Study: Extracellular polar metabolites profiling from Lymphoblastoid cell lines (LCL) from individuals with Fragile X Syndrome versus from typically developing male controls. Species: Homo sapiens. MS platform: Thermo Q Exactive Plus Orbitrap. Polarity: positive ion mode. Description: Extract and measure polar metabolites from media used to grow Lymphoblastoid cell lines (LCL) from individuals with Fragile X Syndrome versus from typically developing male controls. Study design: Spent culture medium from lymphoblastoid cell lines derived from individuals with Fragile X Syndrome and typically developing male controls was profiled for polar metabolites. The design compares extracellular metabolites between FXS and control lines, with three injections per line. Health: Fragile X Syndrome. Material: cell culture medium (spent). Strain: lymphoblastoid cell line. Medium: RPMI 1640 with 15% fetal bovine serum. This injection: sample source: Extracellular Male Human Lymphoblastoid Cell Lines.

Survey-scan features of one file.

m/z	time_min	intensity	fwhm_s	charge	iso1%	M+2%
216.123	3.52	4.7e4	75	-	-	-
119.090	3.52	4.7e4	73	-	-	-
113.103	3.52	4.4e4	68	-	-	-
206.103	3.52	4.2e4	33	-	-	-
232.118	3.52	3.8e4	35	-	-	-
122.060	3.52	3.5e4	13	-	-	-
141.077	3.52	3.4e4	15	-	-	-
142.142	3.52	2.7e4	9	-	-	-
290.102	3.54	1.5e5	28	-	-	-
149.071	3.54	5.7e4	55	-	-	-
233.092	3.54	5.2e4	25	-	-	-
183.113	3.54	4.6e4	74	-	-	-
113.112	3.54	4.4e4	7	-	-	-
196.097	3.54	3.8e4	33	-	-	-
196.108	3.54	3.4e4	15	-	-	-
185.184	3.54	3.2e4	7	-	-	-
187.108	3.54	2.8e4	10	-	-	-
166.086	3.57	6.3e4	146	-	-	-
167.118	3.57	4.2e4	74	-	-	-
197.103	3.59	1.7e5	16	-	-	-
186.185	3.59	4.0e4	19	-	-	-
154.912	3.59	3.9e4	16	-	-	-
183.186	3.59	3.5e4	16	-	-	-
134.118	3.59	3.5e4	33	-	-	-
215.175	3.59	2.9e4	15	-	-	-
669.203	3.62	3.9e4	22	-	-	-
150.091	3.62	3.5e4	32	-	-	-
188.129	3.62	3.4e4	26	-	-	-
132.981	3.64	4.3e4	109	-	-	-
758.220	3.64	3.6e4	16	-	-	-
70.066	3.67	4.1e5	93	-	-	-
138.128	3.67	3.5e4	16	-	-	-
139.050	3.69	2.0e5	36	-	-	-
184.097	3.69	6.8e4	17	-	-	-
120.044	3.69	6.6e4	22	-	-	-
144.065	3.69	4.9e4	39	-	-	-
163.133	3.69	4.9e4	75	-	-	-
85.040	3.69	4.7e4	32	-	-	-
121.040	3.71	2.0e5	19	-	-	-
151.097	3.71	1.5e5	23	-	-	-
